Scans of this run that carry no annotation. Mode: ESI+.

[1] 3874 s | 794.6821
| m/z | rel. int. |
|---|---|
| 264.3102 | 52 |
| 614.6532 | 100 |
| 616.6505 | 16 |
| 632.6677 | 28 |

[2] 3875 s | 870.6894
| m/z | rel. int. |
|---|---|
| 184.0767 | 100 |
| 685.7002 | 18 |
| 790.4726 | 20 |
| 794.7975 | 5 |
| 807.6036 | 18 |
| 812.7618 | 4 |
| 852.9498 | 5 |

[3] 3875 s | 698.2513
| m/z | rel. int. |
|---|---|
| 147.0649 | 15 |
| 149.0442 | 44 |
| 167.0546 | 5 |
| 207.0315 | 23 |
| 209.0106 | 5 |
| 221.0834 | 100 |
| 225.0420 | 59 |
| 239.0939 | 31 |
| 281.0498 | 41 |
| 295.1018 | 32 |
| 299.0604 | 27 |
| 355.0683 | 10 |
| 369.1201 | 14 |

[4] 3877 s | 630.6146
| m/z | rel. int. |
|---|---|
| 264.2971 | 67 |
| 282.3087 | 6 |
| 600.6813 | 16 |
| 612.6606 | 100 |

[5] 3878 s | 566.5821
| m/z | rel. int. |
|---|---|
| 267.2970 | 100 |
| 300.3326 | 17 |
| 548.6909 | 17 |
| 549.5776 | 13 |

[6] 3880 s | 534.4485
| m/z | rel. int. |
|---|---|
| 268.2713 | 66 |
| 270.3293 | 14 |
| 282.2952 | 5 |
| 284.2831 | 27 |
| 296.2986 | 7 |
| 366.4010 | 5 |
| 408.4368 | 9 |
| 450.5446 | 8 |
| 464.5572 | 7 |
| 476.5697 | 24 |
| 478.5090 | 8 |
| 489.4904 | 5 |
| 492.4784 | 13 |
| 498.6030 | 14 |
| 499.4740 | 18 |
| 516.4940 | 100 |
| 517.4075 | 17 |

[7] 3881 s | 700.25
| m/z | rel. int. |
|---|---|
| 147.0649 | 20 |
| 149.0441 | 56 |
| 207.0314 | 20 |
| 221.0833 | 100 |
| 222.0838 | 27 |
| 223.0797 | 33 |
| 225.0419 | 64 |
| 226.0422 | 16 |
| 227.0377 | 18 |
| 239.0941 | 31 |
| 281.0497 | 35 |
| 282.0497 | 14 |
| 283.0474 | 19 |
| 295.1016 | 29 |
| 296.1030 | 12 |
| 297.0989 | 16 |
| 299.0604 | 22 |
| 301.0580 | 16 |

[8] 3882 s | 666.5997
| m/z | rel. int. |
|---|---|
| 311.3274 | 53 |
| 339.3348 | 47 |
| 341.3519 | 13 |
| 365.3425 | 10 |
| 367.3438 | 59 |
| 610.5273 | 9 |
| 630.7539 | 7 |
| 631.6687 | 87 |
| 648.6912 | 50 |
| 649.6416 | 100 |

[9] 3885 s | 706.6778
| m/z | rel. int. |
|---|---|
| 184.0228 | 80 |
| 407.3572 | 12 |
| 409.3368 | 7 |
| 454.2662 | 6 |
| 565.7016 | 11 |
| 579.3704 | 32 |
| 580.3698 | 100 |
| 581.3871 | 6 |
| 601.7046 | 7 |
| 630.6210 | 42 |
| 646.8373 | 6 |
| 648.5971 | 83 |
| 650.4581 | 7 |
| 661.7311 | 6 |
| 670.8058 | 7 |
| 671.6826 | 16 |
| 688.6606 | 66 |
| 689.6072 | 48 |

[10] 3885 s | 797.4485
| m/z | rel. int. |
|---|---|
| 184.0726 | 100 |
| 185.0763 | 4 |
| 264.2675 | 16 |
| 265.2707 | 12 |

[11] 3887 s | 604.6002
| m/z | rel. int. |
|---|---|
| 264.3233 | 81 |
| 282.3076 | 7 |
| 340.3910 | 5 |
| 574.6516 | 16 |
| 586.6556 | 100 |

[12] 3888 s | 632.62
| m/z | rel. int. |
|---|---|
| 95.0850 | 5 |
| 252.2680 | 12 |
| 253.2714 | 12 |
| 264.2678 | 94 |
| 265.2710 | 100 |
| 266.2743 | 24 |
| 282.2784 | 23 |
| 283.2816 | 26 |
| 284.2843 | 6 |
| 613.6086 | 8 |
| 614.6137 | 7 |
| 632.6293 | 7 |

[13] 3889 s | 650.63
| m/z | rel. int. |
|---|---|
| 592.6441 | 6 |
| 604.7681 | 4 |
| 615.6400 | 4 |
| 632.7495 | 100 |
| 633.7012 | 59 |

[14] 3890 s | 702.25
| m/z | rel. int. |
|---|---|
| 221.0237 | 22 |
| 222.1026 | 14 |
| 223.0787 | 27 |
| 225.0879 | 8 |
| 295.0649 | 20 |
| 296.1339 | 16 |
| 297.0975 | 38 |
| 298.0901 | 11 |
| 299.0826 | 10 |
| 369.1589 | 11 |
| 370.1290 | 13 |
| 371.1203 | 43 |
| 372.2153 | 21 |
| 373.1612 | 20 |
| 446.1779 | 7 |
| 644.7593 | 7 |
| 683.7732 | 26 |
| 685.0977 | 100 |

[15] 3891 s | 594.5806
| m/z | rel. int. |
|---|---|
| 267.3197 | 6 |
| 310.3667 | 100 |
| 328.3810 | 36 |
| 576.7110 | 5 |

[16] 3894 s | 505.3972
| m/z | rel. int. |
|---|---|
| 109.0996 | 8 |
| 151.1187 | 14 |
| 179.2143 | 6 |
| 193.2119 | 13 |
| 237.2196 | 8 |
| 263.2287 | 7 |
| 281.0771 | 10 |
| 295.3582 | 9 |
| 298.2827 | 6 |
| 309.3430 | 6 |
| 319.3852 | 7 |
| 361.3794 | 6 |
| 417.4861 | 6 |
| 449.6640 | 8 |
| 459.5181 | 6 |
| 469.4418 | 9 |
| 487.4976 | 100 |
| 488.6574 | 10 |

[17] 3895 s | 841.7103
| m/z | rel. int. |
|---|---|
| 184.0754 | 100 |
| 656.6784 | 17 |
| 717.7042 | 5 |
| 823.8376 | 32 |

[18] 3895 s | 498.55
| m/z | rel. int. |
|---|---|
| 212.2365 | 4 |
| 240.2679 | 32 |
| 241.2713 | 34 |
| 242.2748 | 5 |
| 268.2991 | 42 |
| 269.3025 | 56 |
| 270.3059 | 7 |
| 272.2942 | 5 |
| 273.2971 | 6 |
| 296.3302 | 25 |
| 297.3337 | 41 |
| 298.3369 | 7 |
| 301.3281 | 4 |
| 325.3649 | 4 |
| 353.3962 | 5 |
| 479.5364 | 41 |
| 480.5396 | 15 |
| 498.5498 | 100 |

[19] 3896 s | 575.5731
| m/z | rel. int. |
|---|---|
| 95.0849 | 70 |
| 97.1006 | 43 |
| 109.1007 | 100 |
| 111.1163 | 36 |
| 113.0592 | 73 |
| 121.1006 | 38 |
| 123.0800 | 24 |
| 123.1164 | 93 |
| 127.0749 | 24 |
| 135.1165 | 31 |
| 137.0958 | 31 |
| 137.1320 | 72 |
| 151.1112 | 24 |
| 151.1476 | 61 |
| 155.1061 | 36 |
| 165.1631 | 31 |
| 179.1424 | 26 |
| 252.2677 | 26 |

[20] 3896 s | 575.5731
| m/z | rel. int. |
|---|---|
| 239.2123 | 11 |
| 253.1956 | 13 |
| 267.1870 | 15 |
| 281.2173 | 14 |
| 295.2374 | 14 |
| 309.2876 | 16 |
| 323.2753 | 16 |
| 337.2802 | 15 |
| 351.3094 | 17 |
| 365.3087 | 17 |
| 379.3414 | 14 |
| 393.3308 | 16 |
| 407.3371 | 15 |
| 435.4265 | 14 |
| 449.3965 | 15 |
| 491.4868 | 12 |
| 557.5424 | 100 |
| 575.5792 | 48 |

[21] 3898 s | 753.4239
| m/z | rel. int. |
|---|---|
| 340.0249 | 21 |
| 361.3829 | 34 |
| 379.4048 | 100 |
| 734.8820 | 5 |
| 736.3344 | 42 |

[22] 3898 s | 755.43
| m/z | rel. int. |
|---|---|
| 340.0485 | 19 |
| 341.1238 | 11 |
| 342.0939 | 18 |
| 363.4167 | 23 |
| 379.3626 | 100 |
| 380.4269 | 55 |
| 381.4272 | 65 |
| 698.6465 | 8 |
| 699.7463 | 4 |
| 736.6471 | 10 |
| 737.8629 | 38 |
| 738.4882 | 73 |

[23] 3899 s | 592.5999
| m/z | rel. int. |
|---|---|
| 95.0849 | 9 |
| 97.1004 | 7 |
| 104.1062 | 5 |
| 109.1007 | 8 |
| 123.1165 | 9 |
| 265.2519 | 10 |
| 295.2984 | 12 |
| 326.3388 | 4 |
| 564.6050 | 100 |
| 574.5924 | 8 |
| 592.5960 | 64 |

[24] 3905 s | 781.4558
| m/z | rel. int. |
|---|---|
| 390.2483 | 4 |
| 392.3047 | 9 |
| 639.6381 | 44 |
| 640.6304 | 100 |
| 762.6941 | 5 |
| 763.7441 | 10 |
| 764.6244 | 5 |

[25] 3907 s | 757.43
| m/z | rel. int. |
|---|---|
| 209.2447 | 4 |
| 340.3009 | 7 |
| 342.0472 | 15 |
| 343.1565 | 10 |
| 360.8182 | 6 |
| 363.4408 | 33 |
| 380.4184 | 56 |
| 381.4386 | 100 |
| 382.4724 | 16 |
| 697.7822 | 5 |
| 699.6824 | 8 |
| 711.9972 | 5 |
| 721.8843 | 4 |
| 738.9224 | 16 |
| 739.8148 | 34 |
| 740.4763 | 92 |

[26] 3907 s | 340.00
| m/z | rel. int. |
|---|---|
| 91.0079 | 2 |
| 104.0158 | 2 |
| 105.0237 | 2 |
| 118.9910 | 1 |
| 121.0186 | 2 |
| 124.0223 | 2 |
| 130.9909 | 27 |
| 196.9825 | 8 |
| 216.9885 | 2 |
| 218.9839 | 4 |
| 230.0205 | 2 |
| 263.0102 | 3 |
| 276.0417 | 33 |
| 340.0035 | 100 |

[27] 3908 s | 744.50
| m/z | rel. int. |
|---|---|
| 184.0687 | 14 |
| 603.5510 | 100 |
| 684.6458 | 8 |
| 725.8354 | 7 |
| 726.7289 | 36 |

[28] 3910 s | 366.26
| m/z | rel. int. |
|---|---|
| 123.1066 | 11 |
| 190.2254 | 13 |
| 192.1050 | 14 |
| 227.1178 | 14 |
| 268.3128 | 21 |
| 274.2127 | 26 |
| 278.3201 | 17 |
| 279.0500 | 11 |
| 282.3129 | 25 |
| 292.1996 | 21 |
| 293.3126 | 19 |
| 309.1854 | 15 |
| 310.3394 | 27 |
| 320.2505 | 25 |
| 322.3962 | 45 |
| 330.3459 | 14 |
| 348.3174 | 95 |
| 349.4149 | 100 |

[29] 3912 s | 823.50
| m/z | rel. int. |
|---|---|
| 184.0127 | 100 |
| 185.0524 | 12 |
| 462.4077 | 10 |
| 463.4855 | 12 |
| 806.3484 | 63 |

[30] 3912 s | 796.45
| m/z | rel. int. |
|---|---|
| 184.0905 | 60 |
| 405.3181 | 6 |
| 496.5654 | 9 |
| 497.5156 | 9 |
| 523.6175 | 8 |
| 551.6130 | 6 |
| 578.6954 | 6 |
| 579.6157 | 13 |
| 615.6732 | 6 |
| 655.6677 | 100 |
| 739.6801 | 9 |
| 740.8327 | 8 |
| 747.7077 | 7 |
| 761.8027 | 6 |
| 763.6526 | 20 |
| 777.9164 | 16 |
| 778.8084 | 27 |
| 779.7147 | 12 |

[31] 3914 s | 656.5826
| m/z | rel. int. |
|---|---|
| 262.2891 | 9 |
| 411.3752 | 13 |
| 439.4002 | 100 |
| 467.4429 | 14 |
| 638.6520 | 26 |

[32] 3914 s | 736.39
| m/z | rel. int. |
|---|---|
| 184.0726 | 100 |
| 185.0763 | 20 |
| 186.0772 | 10 |
| 255.1563 | 9 |

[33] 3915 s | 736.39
| m/z | rel. int. |
|---|---|
| 184.0562 | 74 |
| 185.1371 | 27 |
| 186.1863 | 10 |
| 255.2007 | 16 |
| 367.4438 | 18 |
| 551.6740 | 19 |
| 595.6509 | 10 |
| 612.7867 | 10 |
| 659.7667 | 13 |
| 675.8740 | 13 |
| 678.8819 | 13 |
| 680.9266 | 11 |
| 700.9579 | 21 |
| 701.7617 | 75 |
| 704.7444 | 10 |
| 717.8975 | 40 |
| 718.9255 | 100 |
| 719.7673 | 72 |

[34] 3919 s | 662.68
| m/z | rel. int. |
|---|---|
| 425.5164 | 2 |
| 433.4106 | 2 |
| 434.3858 | 5 |
| 440.4673 | 3 |
| 461.5025 | 10 |
| 462.4409 | 19 |
| 463.3591 | 3 |
| 490.4637 | 5 |
| 551.4938 | 4 |
| 602.7073 | 2 |
| 607.4284 | 24 |
| 626.6708 | 2 |
| 644.7419 | 35 |
| 645.6738 | 8 |
| 662.6749 | 100 |

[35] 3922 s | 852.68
| m/z | rel. int. |
|---|---|
| 184.0173 | 39 |
| 711.6724 | 100 |
| 793.6942 | 21 |

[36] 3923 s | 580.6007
| m/z | rel. int. |
|---|---|
| 167.1355 | 6 |
| 313.3446 | 5 |
| 527.5991 | 11 |
| 534.6021 | 7 |
| 544.9502 | 7 |
| 545.6014 | 100 |
| 562.6925 | 15 |
| 563.6295 | 38 |

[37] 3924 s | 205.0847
| m/z | rel. int. |
|---|---|
| 100.1116 | 99 |
| 146.1650 | 90 |
| 161.1393 | 91 |
| 165.8699 | 100 |
| 174.1913 | 94 |

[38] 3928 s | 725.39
| m/z | rel. int. |
|---|---|
| 333.3241 | 24 |
| 339.9166 | 23 |
| 351.2934 | 100 |
| 361.2526 | 5 |
| 362.2490 | 7 |
| 364.2570 | 22 |
| 365.2502 | 13 |
| 459.3599 | 7 |
| 513.3094 | 5 |
| 515.4045 | 6 |
| 539.4427 | 6 |
| 627.6121 | 5 |
| 651.5366 | 6 |
| 666.5818 | 5 |
| 669.5062 | 69 |
| 706.8006 | 16 |
| 707.6742 | 66 |
| 708.4297 | 42 |

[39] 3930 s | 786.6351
| m/z | rel. int. |
|---|---|
| 95.0849 | 5 |
| 97.1005 | 4 |
| 109.1006 | 5 |
| 184.0726 | 88 |
| 257.2467 | 4 |
| 294.3141 | 7 |
| 313.2725 | 100 |
| 321.3138 | 4 |
| 376.3925 | 8 |
| 392.2908 | 16 |
| 395.3502 | 98 |
| 423.3813 | 15 |
| 474.3688 | 18 |

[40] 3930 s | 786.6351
| m/z | rel. int. |
|---|---|
| 184.0899 | 6 |
| 313.2946 | 10 |
| 364.2845 | 10 |
| 392.3273 | 75 |
| 395.3690 | 25 |
| 423.4118 | 4 |
| 474.3922 | 100 |
| 645.7000 | 7 |
| 768.6951 | 24 |

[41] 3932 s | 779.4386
| m/z | rel. int. |
|---|---|
| 184.0124 | 5 |
| 339.9638 | 15 |
| 405.4180 | 16 |
| 566.1808 | 5 |
| 580.2079 | 7 |
| 594.3572 | 6 |
| 608.2222 | 6 |
| 622.2628 | 8 |
| 636.1996 | 7 |
| 650.2513 | 6 |
| 654.6677 | 11 |
| 655.7809 | 6 |
| 664.3434 | 7 |
| 678.3236 | 6 |
| 744.7128 | 11 |
| 760.9322 | 7 |
| 761.8796 | 20 |
| 762.5125 | 100 |

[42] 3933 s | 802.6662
| m/z | rel. int. |
|---|---|
| 184.0399 | 100 |
| 617.7089 | 6 |
| 661.6331 | 85 |
| 784.8489 | 7 |

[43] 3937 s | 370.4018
| m/z | rel. int. |
|---|---|
| 216.2637 | 100 |
| 314.3595 | 19 |
| 352.4345 | 46 |
| 353.4146 | 9 |

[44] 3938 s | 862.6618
| m/z | rel. int. |
|---|---|
| 93.0691 | 5 |
| 95.0848 | 6 |
| 107.0849 | 4 |
| 121.1005 | 6 |
| 184.0726 | 9 |
| 311.2930 | 16 |
| 376.3920 | 15 |
| 389.3032 | 100 |
| 474.3683 | 24 |

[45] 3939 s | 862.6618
| m/z | rel. int. |
|---|---|
| 389.3327 | 19 |
| 474.4021 | 100 |
| 721.7164 | 5 |
| 844.7485 | 14 |

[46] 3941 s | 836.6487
| m/z | rel. int. |
|---|---|
| 363.2801 | 12 |
| 389.2999 | 8 |
| 446.3434 | 5 |
| 448.3395 | 29 |
| 474.3665 | 100 |
| 651.5513 | 15 |
| 695.6804 | 7 |
| 818.6747 | 19 |

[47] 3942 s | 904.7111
| m/z | rel. int. |
|---|---|
| 184.0280 | 100 |
| 592.4999 | 8 |
| 763.7135 | 60 |
| 841.9612 | 7 |
| 844.7881 | 16 |
| 845.7521 | 17 |
| 853.9602 | 13 |
| 869.7500 | 14 |
| 885.7590 | 7 |
| 886.9248 | 24 |
| 887.8154 | 14 |
| 895.6619 | 5 |

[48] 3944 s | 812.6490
| m/z | rel. int. |
|---|---|
| 339.3342 | 13 |
| 390.3272 | 10 |
| 392.3759 | 6 |
| 418.3817 | 6 |
| 446.3941 | 6 |
| 474.4307 | 100 |
| 671.7160 | 9 |
| 794.7741 | 14 |

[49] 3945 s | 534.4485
| m/z | rel. int. |
|---|---|
| 394.4678 | 7 |
| 450.4949 | 10 |
| 478.5641 | 8 |
| 488.7274 | 7 |
| 492.5839 | 7 |
| 506.6858 | 8 |
| 516.6091 | 100 |
| 517.5405 | 33 |
| 518.4747 | 8 |

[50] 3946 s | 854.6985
| m/z | rel. int. |
|---|---|
| 184.0071 | 65 |
| 713.6760 | 100 |

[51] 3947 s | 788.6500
| m/z | rel. int. |
|---|---|
| 184.0746 | 9 |
| 392.3478 | 10 |
| 393.3401 | 12 |
| 394.3251 | 6 |
| 474.4483 | 6 |
| 475.4184 | 13 |
| 476.4062 | 10 |
| 603.5859 | 7 |
| 647.6979 | 100 |
| 770.7180 | 10 |

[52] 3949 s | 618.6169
| m/z | rel. int. |
|---|---|
| 250.2678 | 16 |
| 264.2764 | 60 |
| 282.2573 | 5 |
| 354.3892 | 4 |
| 588.6252 | 17 |
| 600.0436 | 10 |
| 600.6494 | 100 |

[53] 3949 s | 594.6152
| m/z | rel. int. |
|---|---|
| 252.2680 | 4 |
| 267.2670 | 4 |
| 270.2779 | 11 |
| 280.2984 | 3 |
| 284.2935 | 11 |
| 295.2985 | 4 |
| 298.3089 | 15 |
| 312.3245 | 10 |
| 326.3402 | 10 |
| 340.3561 | 6 |
| 576.6048 | 61 |
| 594.6141 | 100 |

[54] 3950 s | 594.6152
| m/z | rel. int. |
|---|---|
| 270.2899 | 13 |
| 284.3500 | 7 |
| 340.4017 | 5 |
| 354.4375 | 4 |
| 559.6486 | 9 |
| 576.7056 | 100 |
| 577.6106 | 47 |

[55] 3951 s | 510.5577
| m/z | rel. int. |
|---|---|
| 296.3704 | 100 |
| 314.3757 | 66 |

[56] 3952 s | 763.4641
| m/z | rel. int. |
|---|---|
| 184.0727 | 27 |
| 322.0698 | 9 |
| 393.3629 | 5 |
| 407.4167 | 48 |
| 449.4170 | 4 |
| 450.3389 | 4 |
| 578.6122 | 12 |
| 621.6466 | 25 |
| 622.6721 | 100 |
| 744.7766 | 10 |
| 745.9313 | 21 |
| 746.6251 | 12 |

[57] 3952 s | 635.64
| m/z | rel. int. |
|---|---|
| 95.0848 | 41 |
| 97.1007 | 84 |
| 109.1006 | 87 |
| 111.1158 | 100 |
| 123.1167 | 92 |
| 149.1581 | 38 |
| 231.7618 | 37 |
| 267.2048 | 33 |
| 272.1251 | 36 |
| 324.7222 | 34 |
| 366.3365 | 45 |
| 372.8851 | 45 |
| 400.9183 | 37 |
| 452.0554 | 40 |
| 542.5363 | 36 |
| 591.4318 | 33 |
| 617.6469 | 72 |
| 620.5354 | 42 |

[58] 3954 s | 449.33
| m/z | rel. int. |
|---|---|
| 99.1034 | 37 |
| 125.0862 | 9 |
| 142.1435 | 72 |
| 197.1883 | 12 |
| 235.2903 | 6 |
| 289.1045 | 41 |
| 290.2522 | 82 |
| 291.1291 | 100 |
| 307.2682 | 11 |
| 308.2379 | 32 |
| 309.2377 | 42 |
| 350.6680 | 6 |
| 365.4522 | 11 |
| 375.4383 | 12 |
| 389.3569 | 6 |
| 431.3789 | 77 |
| 432.3492 | 11 |
| 440.4329 | 6 |

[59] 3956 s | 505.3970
| m/z | rel. int. |
|---|---|
| 109.0801 | 12 |
| 123.1448 | 6 |
| 137.1717 | 8 |
| 151.1476 | 14 |
| 179.2212 | 5 |
| 193.1756 | 12 |
| 323.3525 | 5 |
| 351.3246 | 9 |
| 365.4308 | 9 |
| 393.4765 | 6 |
| 449.3321 | 11 |
| 487.5469 | 100 |
| 488.5018 | 10 |

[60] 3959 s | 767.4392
| m/z | rel. int. |
|---|---|
| 339.9890 | 17 |
| 365.4529 | 9 |
| 375.4086 | 40 |
| 392.8096 | 9 |
| 393.4133 | 100 |
| 626.5859 | 7 |
| 647.7785 | 6 |
| 669.6468 | 6 |
| 711.6328 | 11 |
| 748.8398 | 8 |
| 749.9458 | 33 |
| 750.5573 | 30 |

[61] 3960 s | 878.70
| m/z | rel. int. |
|---|---|
| 184.0276 | 100 |
| 592.6437 | 4 |
| 605.5482 | 11 |
| 737.7417 | 41 |
| 818.8516 | 8 |
| 819.7559 | 11 |
| 860.9075 | 7 |
| 861.8351 | 4 |

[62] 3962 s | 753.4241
| m/z | rel. int. |
|---|---|
| 339.9934 | 23 |
| 361.3802 | 35 |
| 379.3955 | 100 |
| 735.8613 | 22 |
| 736.4934 | 29 |

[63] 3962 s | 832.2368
| m/z | rel. int. |
|---|---|
| 147.0650 | 4 |
| 149.0442 | 12 |
| 184.0726 | 100 |
| 185.0761 | 11 |
| 221.0834 | 20 |
| 225.0421 | 7 |
| 239.0941 | 6 |
| 266.9979 | 5 |
| 281.0500 | 22 |
| 285.0083 | 9 |
| 299.0605 | 15 |
| 341.0164 | 11 |
| 355.0685 | 42 |
| 359.0271 | 8 |
| 400.9822 | 6 |
| 415.0351 | 9 |

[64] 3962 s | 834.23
| m/z | rel. int. |
|---|---|
| 149.0442 | 52 |
| 184.0726 | 46 |
| 221.0835 | 70 |
| 222.0840 | 17 |
| 225.0418 | 25 |
| 239.0940 | 21 |
| 281.0500 | 56 |
| 282.0508 | 19 |
| 283.0475 | 20 |
| 285.0085 | 23 |
| 299.0605 | 42 |
| 341.0158 | 24 |
| 343.0143 | 18 |
| 355.0687 | 100 |
| 356.0689 | 50 |
| 357.0662 | 70 |
| 359.0274 | 20 |
| 417.0334 | 21 |

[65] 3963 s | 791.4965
| m/z | rel. int. |
|---|---|
| 184.0280 | 7 |
| 321.9773 | 25 |
| 322.9467 | 4 |
| 417.4146 | 17 |
| 418.4290 | 53 |
| 435.5063 | 51 |
| 436.4384 | 100 |
| 493.4738 | 6 |
| 605.5295 | 4 |
| 606.6287 | 8 |
| 607.5744 | 28 |
| 651.6168 | 11 |
| 774.5897 | 15 |
| 775.4442 | 29 |

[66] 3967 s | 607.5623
| m/z | rel. int. |
|---|---|
| 137.1172 | 10 |
| 151.0929 | 7 |
| 165.0934 | 5 |
| 179.1743 | 4 |
| 193.1896 | 5 |
| 249.2349 | 21 |
| 267.2399 | 100 |
| 325.3507 | 5 |
| 551.4276 | 13 |
| 588.7345 | 8 |
| 589.7515 | 13 |
| 590.6502 | 4 |

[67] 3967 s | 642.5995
| m/z | rel. int. |
|---|---|
| 313.3434 | 6 |
| 341.3311 | 100 |
| 369.3992 | 6 |
| 372.4377 | 12 |
| 427.7070 | 14 |
| 511.7072 | 61 |
| 530.3305 | 7 |
| 586.4600 | 16 |
| 587.5015 | 5 |
| 607.5967 | 91 |
| 608.7867 | 8 |
| 624.6823 | 76 |
| 625.5632 | 33 |

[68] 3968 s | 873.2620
| m/z | rel. int. |
|---|---|
| 184.0526 | 28 |
| 185.1322 | 10 |
| 591.5927 | 6 |
| 599.6469 | 13 |
| 687.7125 | 100 |
| 688.6697 | 55 |
| 785.9163 | 5 |
| 812.7549 | 15 |
| 813.7232 | 13 |
| 814.7441 | 9 |
| 817.8735 | 5 |
| 827.9271 | 7 |
| 829.6705 | 10 |
| 830.5609 | 5 |
| 837.0234 | 5 |
| 854.7898 | 52 |
| 855.8585 | 31 |
| 864.2208 | 5 |

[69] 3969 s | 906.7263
| m/z | rel. int. |
|---|---|
| 184.0244 | 100 |
| 592.5593 | 10 |
| 633.5717 | 6 |
| 765.7357 | 88 |
| 846.9725 | 5 |
| 847.8118 | 13 |
| 871.8201 | 12 |
| 888.1052 | 4 |
| 888.9702 | 13 |
| 889.7424 | 5 |

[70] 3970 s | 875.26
| m/z | rel. int. |
|---|---|
| 184.0725 | 32 |
| 488.4645 | 28 |
| 489.3970 | 16 |
| 601.5621 | 61 |
| 689.6910 | 76 |
| 690.6967 | 96 |
| 743.8328 | 18 |
| 788.9009 | 15 |
| 814.8991 | 33 |
| 815.7161 | 62 |
| 816.7339 | 50 |
| 817.7604 | 17 |
| 831.2075 | 22 |
| 838.8547 | 15 |
| 839.9601 | 27 |
| 856.9109 | 94 |
| 857.8900 | 100 |
| 858.7498 | 20 |

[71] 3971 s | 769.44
| m/z | rel. int. |
|---|---|
| 184.0900 | 18 |
| 342.0538 | 17 |
| 375.4229 | 40 |
| 376.4533 | 19 |
| 377.4180 | 33 |
| 393.3902 | 81 |
| 394.4416 | 40 |
| 395.4106 | 73 |
| 467.4550 | 25 |
| 468.4827 | 23 |
| 495.4985 | 20 |
| 496.5242 | 16 |
| 628.5992 | 77 |
| 711.8339 | 19 |
| 712.6680 | 22 |
| 750.8978 | 46 |
| 751.8287 | 100 |
| 752.4982 | 60 |

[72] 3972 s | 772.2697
| m/z | rel. int. |
|---|---|
| 147.0650 | 14 |
| 149.0442 | 40 |
| 167.0546 | 5 |
| 184.0726 | 9 |
| 207.0315 | 20 |
| 221.0834 | 100 |
| 225.0420 | 52 |
| 239.0939 | 31 |
| 281.0499 | 39 |
| 295.1017 | 26 |
| 299.0604 | 26 |
| 355.0683 | 10 |
| 369.1204 | 11 |

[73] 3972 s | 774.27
| m/z | rel. int. |
|---|---|
| 147.0650 | 18 |
| 149.0442 | 48 |
| 184.0726 | 47 |
| 207.0317 | 18 |
| 221.0834 | 100 |
| 222.0838 | 24 |
| 223.0800 | 25 |
| 225.0420 | 52 |
| 226.0425 | 12 |
| 227.0385 | 14 |
| 239.0941 | 28 |
| 281.0500 | 32 |
| 282.0503 | 11 |
| 283.0471 | 14 |
| 295.1018 | 21 |
| 296.1031 | 9 |
| 299.0605 | 19 |
| 301.0576 | 9 |

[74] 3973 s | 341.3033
| m/z | rel. int. |
|---|---|
| 81.0949 | 27 |
| 95.1258 | 36 |
| 97.1330 | 37 |
| 109.0844 | 23 |
| 123.1352 | 22 |
| 137.1154 | 16 |
| 151.1257 | 7 |
| 179.2167 | 4 |
| 249.2607 | 16 |
| 267.2794 | 51 |
| 285.2963 | 100 |
| 323.3025 | 7 |

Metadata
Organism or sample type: Homo sapiens
Acquired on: LTQ Orbitrap Velos
Sample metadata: extract: MPLEx chloroform phase (lipids); treatment: icMERS-CoV infection; time: 0 h; material: primary human microvascular endothelial cells; method: lipidomics, positive mode, HSS T3 column, LTQ Orbitrap Velos
Project: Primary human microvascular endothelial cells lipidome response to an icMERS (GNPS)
